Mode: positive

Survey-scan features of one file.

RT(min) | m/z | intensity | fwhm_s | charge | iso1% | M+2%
17.57 | 668.581 | 1.2e2 | 8 | - | - | -
17.57 | 713.594 | 1.1e2 | 5 | - | - | -
17.57 | 512.509 | 8.0e1 | 6 | - | - | -
17.57 | 773.612 | 7.0e1 | 11 | - | - | -
17.57 | 610.186 | 5.6e1 | 3 | - | - | -
17.57 | 434.362 | 4.8e1 | 6 | - | - | -
17.58 | 716.581 | 9.5e1 | 5 | - | - | -
17.58 | 1029.914 | 4.9e1 | 5 | - | - | -
17.58 | 997.864 | 4.7e1 | 5 | - | - | -
17.59 | 677.593 | 1.3e2 | 5 | - | - | -
17.59 | 701.593 | 1.2e2 | 6 | - | - | -
17.59 | 681.584 | 1.1e2 | 5 | - | - | -
17.59 | 786.644 | 6.3e1 | 7 | - | - | -
17.59 | 789.632 | 4.8e1 | 3 | - | - | -
17.60 | 582.496 | 1.3e2 | 6 | - | - | -
17.60 | 502.425 | 9.2e1 | 3 | - | - | -
17.60 | 402.298 | 5.9e1 | 4 | - | - | -
17.60 | 773.627 | 5.9e1 | 3 | - | - | -
17.60 | 1042.924 | 4.1e1 | 3 | - | - | -
17.61 | 273.167 | 1.2e2 | 15 | - | - | -
17.61 | 525.414 | 8.6e1 | 4 | - | - | -
17.61 | 788.619 | 6.7e1 | 13 | - | - | -
17.61 | 702.673 | 7.5e1 | 7 | - | - | -
17.61 | 1011.865 | 4.6e1 | 5 | - | - | -
17.61 | 1049.915 | 4.4e1 | 4 | - | - | -
17.62 | 613.530 | 1.4e2 | 5 | - | - | -
17.62 | 423.353 | 1.1e2 | 3 | - | - | -
17.62 | 434.368 | 6.8e1 | 5 | - | - | -
17.63 | 673.557 | 1.2e2 | 4 | - | - | -
17.63 | 425.368 | 1.1e2 | 3 | - | - | -
17.63 | 502.415 | 9.9e1 | 4 | - | - | -
17.63 | 663.486 | 8.6e1 | 6 | - | - | -
17.63 | 215.125 | 4.7e1 | 3 | - | - | -
17.64 | 452.401 | 1.5e2 | 18 | - | - | -
17.64 | 492.435 | 1.5e2 | 12 | - | - | -
17.64 | 568.567 | 1.1e2 | 5 | - | - | -
17.64 | 438.388 | 1.1e2 | 5 | - | - | -
17.64 | 217.105 | 1.0e2 | 43 | - | - | -
17.64 | 313.236 | 8.7e1 | 16 | - | - | -
17.64 | 533.365 | 8.7e1 | 6 | - | - | -
17.64 | 408.350 | 7.7e1 | 6 | - | - | -
17.64 | 747.586 | 7.6e1 | 11 | - | - | -
17.64 | 420.334 | 6.6e1 | 5 | - | - | -
17.64 | 987.843 | 5.1e1 | 4 | - | - | -
17.65 | 726.632 | 1.2e2 | 22 | - | - | -
17.65 | 446.338 | 8.0e1 | 18 | - | - | -
17.65 | 511.388 | 7.7e1 | 4 | - | - | -
17.65 | 460.365 | 7.5e1 | 4 | - | - | -
17.65 | 1047.908 | 5.4e1 | 8 | - | - | -
17.65 | 1063.922 | 4.9e1 | 12 | - | - | -
17.66 | 483.455 | 1.4e2 | 10 | - | - | -
17.66 | 476.407 | 1.0e2 | 9 | - | - | -
17.66 | 717.576 | 1.0e2 | 5 | - | - | -
17.66 | 740.645 | 9.0e1 | 9 | - | - | -
17.66 | 731.587 | 7.6e1 | 4 | - | - | -
17.66 | 707.498 | 7.3e1 | 4 | - | - | -
17.66 | 486.382 | 7.2e1 | 4 | - | - | -
17.66 | 1055.915 | 5.8e1 | 7 | - | - | -
17.66 | 937.762 | 4.8e1 | 5 | - | - | -
17.66 | 488.400 | 1.0e2 | 8 | - | - | -
17.66 | 709.611 | 9.4e1 | 6 | - | - | -
17.66 | 368.300 | 5.9e1 | 5 | - | - | -
17.66 | 965.798 | 5.8e1 | 3 | - | - | -
17.66 | 759.593 | 5.7e1 | 8 | - | - | -
17.66 | 444.336 | 5.5e1 | 9 | - | - | -
17.67 | 516.432 | 1.4e2 | 9 | - | - | -
17.67 | 669.562 | 1.3e2 | 10 | - | - | -
17.67 | 417.313 | 1.2e2 | 7 | - | - | -
17.67 | 792.251 | 1.1e2 | 3 | - | - | -
17.67 | 791.257 | 1.0e2 | 3 | - | - | -
17.67 | 721.577 | 9.9e1 | 7 | 1 | 74 | -
17.67 | 715.601 | 9.8e1 | 5 | - | - | -
17.67 | 497.386 | 9.7e1 | 12 | - | - | -
17.67 | 371.274 | 6.8e1 | 3 | - | - | -
17.67 | 1013.874 | 6.6e1 | 9 | - | - | -
17.67 | 899.756 | 4.9e1 | 4 | - | - | -
17.67 | 1066.930 | 4.4e1 | 4 | - | - | -
17.68 | 705.554 | 1.3e2 | 8 | - | - | -
17.68 | 697.591 | 1.2e2 | 34 | - | - | -
17.68 | 554.462 | 1.2e2 | 2 | - | - | -
17.68 | 526.520 | 1.1e2 | 5 | - | - | -
17.68 | 1075.918 | 7.6e1 | 8 | - | - | -
17.68 | 498.497 | 6.6e1 | 7 | - | - | -
17.69 | 439.391 | 1.5e2 | 27 | - | - | -
17.69 | 558.478 | 1.4e2 | 7 | - | - | -
17.69 | 429.319 | 1.3e2 | 36 | 1 | 41 | -
17.69 | 674.628 | 1.3e2 | 3 | - | - | -
17.69 | 683.580 | 1.1e2 | 16 | - | - | -
17.69 | 405.321 | 1.1e2 | 14 | - | - | -
17.69 | 425.377 | 1.0e2 | 3 | - | - | -
17.69 | 408.352 | 9.4e1 | 8 | - | - | -
17.69 | 500.410 | 9.2e1 | 7 | - | - | -
17.69 | 761.594 | 7.1e1 | 5 | - | - | -
17.69 | 1019.879 | 5.9e1 | 6 | - | - | -
17.70 | 478.423 | 1.4e2 | 13 | - | - | -
17.70 | 568.476 | 1.2e2 | 4 | - | - | -
17.70 | 565.439 | 9.8e1 | 5 | - | - | -
17.70 | 450.389 | 9.7e1 | 14 | - | - | -
17.70 | 1035.880 | 6.2e1 | 4 | - | - | -
17.70 | 941.794 | 6.2e1 | 8 | - | - | -
17.70 | 1051.907 | 6.1e1 | 9 | - | - | -
17.70 | 919.757 | 5.6e1 | 4 | - | - | -
17.71 | 668.579 | 1.4e2 | 7 | - | - | -
17.71 | 638.548 | 1.1e2 | 6 | - | - | -
17.71 | 403.301 | 6.5e1 | 19 | - | - | -
17.71 | 1007.874 | 5.8e1 | 6 | - | - | -
17.71 | 702.683 | 5.6e1 | 3 | - | - | -
17.71 | 698.218 | 5.4e1 | 3 | - | - | -
17.71 | 1010.873 | 5.3e1 | 9 | - | - | -
17.71 | 338.340 | 4.7e1 | 6 | - | - | -
17.72 | 698.596 | 1.6e2 | 4 | - | - | -
17.72 | 660.632 | 1.4e2 | 7 | - | - | -
17.72 | 511.491 | 1.3e2 | 13 | - | - | -
17.72 | 726.622 | 1.1e2 | 6 | - | - | -
17.72 | 733.581 | 9.7e1 | 6 | - | - | -
17.72 | 380.329 | 8.2e1 | 12 | - | - | -
17.72 | 1079.939 | 6.8e1 | 8 | - | - | -
17.72 | 1053.917 | 6.4e1 | 5 | - | - | -
17.72 | 975.832 | 5.9e1 | 5 | - | - | -
17.72 | 1044.908 | 5.4e1 | 4 | - | - | -
17.72 | 684.584 | 1.6e2 | 5 | - | - | -
17.72 | 673.569 | 1.4e2 | 6 | - | - | -
17.72 | 663.515 | 1.4e2 | 3 | - | - | -
17.72 | 540.540 | 1.3e2 | 8 | - | - | -
17.72 | 676.649 | 1.1e2 | 5 | - | - | -
17.72 | 732.585 | 9.0e1 | 5 | - | - | -
17.72 | 394.332 | 7.7e1 | 6 | - | - | -
17.73 | 594.589 | 1.6e2 | 4 | - | - | -
17.73 | 504.434 | 1.6e2 | 18 | - | - | -
17.73 | 610.617 | 1.3e2 | 7 | - | - | -
17.73 | 703.549 | 1.2e2 | 4 | - | - | -
17.73 | 638.647 | 9.5e1 | 6 | - | - | -
17.73 | 723.606 | 8.2e1 | 9 | - | - | -
17.73 | 688.664 | 7.9e1 | 5 | - | - | -
17.73 | 422.358 | 7.8e1 | 9 | - | - | -
17.73 | 469.355 | 7.6e1 | 5 | - | - | -
17.73 | 741.633 | 7.4e1 | 4 | - | - | -
17.73 | 420.340 | 7.0e1 | 5 | - | - | -
17.73 | 1077.934 | 6.5e1 | 11 | - | - | -
17.73 | 1057.914 | 6.2e1 | 10 | - | - | -
17.73 | 1049.906 | 6.0e1 | 4 | - | - | -
17.73 | 413.375 | 5.8e1 | 7 | - | - | -
17.74 | 635.566 | 1.6e2 | 4 | - | - | -
17.74 | 512.418 | 1.5e2 | 12 | - | - | -
17.74 | 539.519 | 1.5e2 | 12 | - | - | -
17.74 | 431.334 | 1.3e2 | 24 | - | - | -
17.74 | 711.605 | 1.0e2 | 13 | - | - | -
17.74 | 931.770 | 5.9e1 | 4 | - | - | -
17.74 | 367.317 | 5.8e1 | 3 | - | - | -
17.74 | 949.777 | 5.6e1 | 6 | - | - | -
17.74 | 1051.920 | 5.5e1 | 3 | - | - | -
17.74 | 921.741 | 5.1e1 | 3 | - | - | -
17.74 | 999.879 | 4.9e1 | 3 | - | - | -
17.75 | 480.432 | 1.6e2 | 16 | - | - | -
17.75 | 396.335 | 1.6e2 | 14 | - | - | -
17.75 | 650.634 | 1.5e2 | 4 | - | - | -
17.75 | 702.552 | 1.4e2 | 11 | - | - | -
17.75 | 443.337 | 1.4e2 | 49 | - | - | -
17.75 | 582.591 | 1.3e2 | 5 | - | - | -
17.75 | 462.389 | 1.1e2 | 24 | - | - | -
17.75 | 411.357 | 1.0e2 | 43 | - | - | -
17.75 | 713.618 | 1.0e2 | 2 | - | - | -
17.75 | 727.628 | 8.0e1 | 4 | - | - | -
17.75 | 448.373 | 7.7e1 | 7 | - | - | -
17.75 | 741.623 | 7.1e1 | 7 | - | - | -
17.75 | 997.848 | 7.0e1 | 6 | - | - | -
17.75 | 663.653 | 7.0e1 | 5 | - | - | -
17.75 | 987.859 | 6.6e1 | 4 | - | - | -
17.75 | 1033.883 | 6.6e1 | 6 | - | - | -
17.76 | 447.363 | 1.6e2 | 15 | - | - | -
17.76 | 581.481 | 1.3e2 | 5 | - | - | -
17.76 | 553.543 | 1.2e2 | 4 | - | - | -
17.76 | 525.416 | 1.1e2 | 9 | - | - | -
17.76 | 746.578 | 1.0e2 | 22 | - | - | -
17.76 | 457.351 | 8.6e1 | 5 | - | - | -
17.76 | 436.373 | 7.8e1 | 9 | - | - | -
17.76 | 1007.857 | 6.7e1 | 7 | - | - | -
17.76 | 1065.922 | 6.1e1 | 5 | - | - | -
17.76 | 995.864 | 5.4e1 | 8 | - | - | -
17.77 | 510.482 | 1.6e2 | 7 | - | - | -
17.77 | 643.549 | 1.6e2 | 2 | - | - | -
17.77 | 492.439 | 1.6e2 | 4 | - | - | -
17.77 | 687.592 | 1.4e2 | 7 | - | - | -
17.77 | 540.447 | 1.3e2 | 6 | - | - | -
17.77 | 464.406 | 1.3e2 | 41 | - | - | -
17.77 | 435.365 | 1.3e2 | 18 | - | - | -
17.77 | 669.573 | 1.2e2 | 4 | - | - | -
17.77 | 322.295 | 7.3e1 | 8 | - | - | -
17.77 | 469.437 | 1.5e2 | 8 | - | - | -
17.77 | 525.503 | 1.5e2 | 9 | - | - | -
17.77 | 466.417 | 1.4e2 | 17 | - | - | -
17.77 | 490.419 | 1.4e2 | 17 | - | - | -
17.77 | 366.323 | 1.3e2 | 8 | - | - | -
17.77 | 497.472 | 1.3e2 | 4 | - | - | -
17.77 | 424.363 | 1.3e2 | 20 | - | - | -
17.77 | 423.359 | 1.2e2 | 9 | - | - | -
17.77 | 526.525 | 1.1e2 | 4 | - | - | -
17.77 | 497.385 | 1.0e2 | 5 | - | - | -
17.77 | 474.384 | 9.6e1 | 13 | - | - | -
17.77 | 610.190 | 8.5e1 | 10 | - | - | -
17.77 | 470.446 | 8.4e1 | 4 | - | - | -
17.77 | 754.647 | 7.8e1 | 6 | - | - | -
17.77 | 706.708 | 7.7e1 | 3 | - | - | -
17.77 | 427.390 | 6.8e1 | 7 | - | - | -
17.77 | 1061.910 | 6.5e1 | 3 | - | - | -
17.77 | 1034.884 | 6.2e1 | 4 | - | - | -
17.77 | 1039.896 | 6.1e1 | 5 | - | - | -
17.77 | 981.848 | 5.9e1 | 7 | - | - | -
17.77 | 944.790 | 5.3e1 | 4 | - | - | -
17.78 | 527.852 | 1.6e2 | 6 | - | - | -
17.78 | 433.348 | 1.4e2 | 14 | - | - | -
17.78 | 554.557 | 1.2e2 | 8 | - | - | -
17.79 | 379.304 | 1.0e2 | 8 | - | - | -
17.80 | 660.619 | 1.3e2 | 5 | - | - | -
17.82 | 104.010 | 1.4e2 | 2 | - | - | -
17.82 | 115.969 | 1.3e2 | 2 | - | - | -
17.83 | 183.958 | 1.5e2 | 3 | - | - | -
17.83 | 135.929 | 5.6e1 | 3 | - | - | -
17.84 | 178.993 | 3.7e1 | 5 | - | - | -
17.85 | 284.836 | 1.2e2 | 2 | - | - | -
17.85 | 286.835 | 8.5e1 | 2 | - | - | -
17.87 | 241.886 | 1.6e2 | 6 | - | - | -
17.87 | 300.897 | 1.1e2 | 11 | - | - | -
17.87 | 328.886 | 8.4e1 | 5 | - | - | -
17.87 | 124.959 | 4.0e1 | 9 | - | - | -
17.87 | 213.893 | 3.2e1 | 7 | - | - | -
17.87 | 127.967 | 3.0e1 | 5 | - | - | -
17.88 | 158.005 | 1.2e2 | 13 | - | - | -
17.88 | 130.010 | 1.0e2 | 10 | - | - | -
17.88 | 308.887 | 7.4e1 | 3 | - | - | -
17.88 | 253.842 | 4.3e1 | 6 | - | - | -
17.88 | 289.853 | 9.3e1 | 5 | - | - | -
17.88 | 277.867 | 8.3e1 | 3 | - | - | -
17.88 | 291.858 | 4.9e1 | 9 | - | - | -
17.88 | 330.876 | 4.6e1 | 5 | - | - | -
17.88 | 410.768 | 3.8e1 | 5 | - | - | -
17.89 | 156.971 | 7.9e1 | 15 | - | - | -
17.89 | 307.876 | 6.2e1 | 6 | - | - | -
17.89 | 406.777 | 4.3e1 | 4 | - | - | -
17.89 | 398.763 | 4.2e1 | 5 | - | - | -
17.89 | 143.045 | 3.0e1 | 9 | - | - | -
17.90 | 171.992 | 1.1e2 | 6 | - | - | -
17.90 | 305.880 | 7.5e1 | 4 | - | - | -
17.90 | 110.521 | 7.2e1 | 12 | - | - | -
17.90 | 263.868 | 6.8e1 | 4 | - | - | -
17.90 | 163.994 | 5.8e1 | 10 | - | - | -
17.90 | 153.005 | 5.4e1 | 5 | - | - | -
17.90 | 126.963 | 4.9e1 | 9 | - | - | -
17.91 | 275.887 | 1.0e2 | 11 | - | - | -
17.91 | 105.965 | 7.2e1 | 10 | - | - | -
17.91 | 306.863 | 4.3e1 | 4 | - | - | -
17.91 | 246.937 | 3.6e1 | 7 | - | - | -
17.91 | 187.965 | 3.6e1 | 10 | - | - | -
17.92 | 299.892 | 1.6e2 | 15 | - | - | -
17.92 | 169.979 | 1.1e2 | 14 | - | - | -
17.92 | 277.862 | 8.0e1 | 8 | - | - | -
17.92 | 296.866 | 7.7e1 | 5 | - | - | -
17.92 | 102.015 | 5.4e1 | 15 | - | - | -
17.92 | 312.886 | 5.3e1 | 3 | - | - | -
17.92 | 301.887 | 5.2e1 | 5 | - | - | -
17.92 | 512.818 | 4.2e1 | 9 | - | - | -
17.92 | 420.784 | 3.7e1 | 5 | - | - | -
17.92 | 264.878 | 3.4e1 | 7 | - | - | -
17.93 | 159.970 | 1.5e2 | 17 | - | - | -
17.93 | 297.883 | 1.3e2 | 9 | - | - | -
17.93 | 254.859 | 9.6e1 | 14 | - | - | -
17.93 | 304.888 | 9.1e1 | 2 | - | - | -
17.93 | 125.961 | 8.5e1 | 12 | - | - | -
17.93 | 183.987 | 6.6e1 | 11 | - | - | -
17.93 | 199.989 | 5.3e1 | 6 | - | - | -
17.93 | 361.790 | 3.4e1 | 5 | - | - | -
17.94 | 408.787 | 1.2e2 | 17 | - | - | -
17.94 | 453.790 | 6.1e1 | 4 | - | - | -
17.94 | 176.972 | 4.6e1 | 4 | - | - | -
17.94 | 200.998 | 4.4e1 | 6 | - | - | -
17.94 | 418.782 | 3.0e1 | 4 | - | - | -
17.94 | 316.882 | 3.0e1 | 6 | - | - | -
17.94 | 453.779 | 6.9e1 | 11 | - | - | -
17.94 | 289.858 | 6.9e1 | 4 | - | - | -
17.94 | 371.798 | 5.8e1 | 4 | - | - | -
17.94 | 109.022 | 4.2e1 | 12 | - | - | -
17.94 | 375.795 | 3.5e1 | 5 | - | - | -
17.94 | 117.936 | 3.3e1 | 8 | - | - | -
17.94 | 313.899 | 3.3e1 | 6 | - | - | -
17.95 | 114.968 | 1.1e2 | 24 | - | - | -
17.95 | 147.970 | 1.0e2 | 12 | - | - | -
17.95 | 247.944 | 5.9e1 | 17 | - | - | -
17.95 | 180.993 | 4.2e1 | 3 | - | - | -
17.95 | 262.865 | 4.2e1 | 8 | - | - | -
17.95 | 127.969 | 3.1e1 | 9 | - | - | -
17.95 | 373.790 | 3.0e1 | 4 | - | - | -
17.96 | 139.965 | 1.2e2 | 7 | - | - | -
17.96 | 363.787 | 1.0e2 | 4 | - | - | -
17.96 | 145.935 | 6.1e1 | 4 | - | - | -
17.96 | 138.997 | 5.9e1 | 12 | - | - | -
17.96 | 112.958 | 4.9e1 | 6 | - | - | -
17.96 | 153.000 | 4.8e1 | 6 | - | - | -
17.96 | 301.898 | 3.7e1 | 5 | - | - | -
17.96 | 509.711 | 3.3e1 | 4 | - | - | -
17.97 | 155.988 | 5.6e1 | 5 | - | - | -
17.99 | 129.961 | 4.1e1 | 9 | - | - | -
17.99 | 142.964 | 1.4e2 | 19 | - | - | -
17.99 | 480.724 | 5.3e1 | 5 | - | - | -
17.99 | 223.995 | 3.2e1 | 5 | - | - | -
18.00 | 259.889 | 9.4e1 | 9 | - | - | -
18.00 | 146.979 | 4.1e1 | 4 | - | - | -
18.01 | 296.866 | 3.9e1 | 5 | - | - | -
18.02 | 276.896 | 6.1e1 | 7 | - | - | -
18.02 | 112.963 | 6.0e1 | 6 | - | - | -
18.02 | 271.891 | 4.8e1 | 5 | - | - | -
18.03 | 131.972 | 3.7e1 | 16 | - | - | -
18.04 | 288.893 | 4.7e1 | 7 | - | - | -
18.05 | 259.892 | 9.2e1 | 6 | - | - | -
18.05 | 244.870 | 4.6e1 | 10 | - | - | -
18.05 | 481.728 | 4.0e1 | 11 | - | - | -
18.05 | 171.993 | 6.9e1 | 3 | - | - | -
18.05 | 263.868 | 5.6e1 | 15 | - | - | -
18.05 | 361.797 | 4.4e1 | 6 | - | - | -
18.05 | 509.718 | 4.2e1 | 7 | - | - | -
18.06 | 363.792 | 1.3e2 | 11 | - | - | -
18.06 | 140.959 | 4.0e1 | 14 | - | - | -
18.06 | 294.859 | 3.0e1 | 4 | - | - | -
18.07 | 275.892 | 7.1e1 | 3 | - | - | -
18.08 | 143.963 | 6.9e1 | 23 | - | - | -
18.08 | 318.798 | 6.6e1 | 12 | - | - | -
18.09 | 139.966 | 1.2e2 | 13 | - | - | -
18.10 | 299.888 | 6.0e1 | 5 | - | - | -
18.10 | 145.931 | 4.3e1 | 2 | - | - | -
18.11 | 276.894 | 5.5e1 | 7 | - | - | -
18.12 | 275.887 | 4.6e1 | 6 | - | - | -
18.13 | 111.973 | 1.1e2 | 11 | - | - | -
18.13 | 153.950 | 4.5e1 | 4 | - | - | -
18.14 | 117.963 | 3.1e1 | 3 | - | - | -
18.16 | 156.969 | 3.6e1 | 9 | - | - | -
18.17 | 145.934 | 4.1e1 | 4 | - | - | -
18.19 | 363.793 | 5.0e1 | 10 | - | - | -
18.21 | 145.931 | 3.6e1 | 5 | - | - | -
18.24 | 149.957 | 6.6e1 | 5 | - | - | -
18.27 | 182.982 | 1.0e2 | 7 | - | - | -
18.27 | 154.991 | 5.8e1 | 3 | - | - | -
18.31 | 149.955 | 6.4e1 | 11 | - | - | -
18.31 | 186.956 | 5.8e1 | 3 | - | - | -
18.32 | 263.872 | 3.7e1 | 5 | - | - | -
18.36 | 115.970 | 3.2e1 | 9 | - | - | -
18.40 | 139.967 | 5.4e1 | 7 | - | - | -
18.40 | 143.960 | 5.2e1 | 6 | - | - | -
18.42 | 114.966 | 3.9e1 | 16 | - | - | -
18.45 | 158.002 | 4.9e1 | 5 | - | - | -
18.48 | 111.970 | 3.2e1 | 8 | - | - | -
18.49 | 146.939 | 4.1e1 | 15 | - | - | -
18.50 | 118.945 | 7.9e1 | 8 | - | - | -
18.51 | 139.965 | 5.3e1 | 17 | - | - | -
18.51 | 186.956 | 4.8e1 | 8 | - | - | -
18.54 | 135.948 | 3.4e1 | 14 | - | - | -
18.60 | 145.931 | 4.5e1 | 11 | - | - | -
18.62 | 158.962 | 9.8e1 | 8 | - | - | -
18.64 | 130.966 | 5.9e1 | 4 | 1 | 15 | -
18.64 | 143.961 | 5.3e1 | 17 | - | - | -
18.65 | 186.958 | 4.3e1 | 20 | - | - | -
18.65 | 158.004 | 3.0e1 | 4 | - | - | -
18.70 | 146.937 | 4.3e1 | 5 | - | - | -
18.71 | 135.948 | 4.9e1 | 5 | - | - | -
18.71 | 107.953 | 3.4e1 | 13 | - | - | -
18.77 | 145.935 | 4.8e1 | 6 | - | - | -
18.79 | 117.937 | 5.5e1 | 30 | - | - | -
18.80 | 246.864 | 3.1e1 | 5 | - | - | -
18.87 | 100.934 | 2.9e1 | 32 | - | - | -
18.88 | 143.959 | 4.4e1 | 6 | - | - | -
19.01 | 186.960 | 3.2e1 | 9 | - | - | -
19.01 | 106.991 | 3.0e1 | 12 | - | - | -
19.04 | 146.940 | 5.1e1 | 17 | - | - | -
19.07 | 145.932 | 5.7e1 | 27 | - | - | -
19.08 | 163.943 | 3.4e1 | 16 | - | - | -
19.09 | 130.969 | 4.2e1 | 16 | - | - | -
19.19 | 107.950 | 2.9e1 | 10 | - | - | -
19.25 | 117.938 | 4.9e1 | 4 | - | - | -
19.30 | 163.943 | 2.9e1 | 14 | - | - | -
19.31 | 145.935 | 5.3e1 | 4 | - | - | -
19.36 | 106.994 | 3.1e1 | 8 | - | - | -
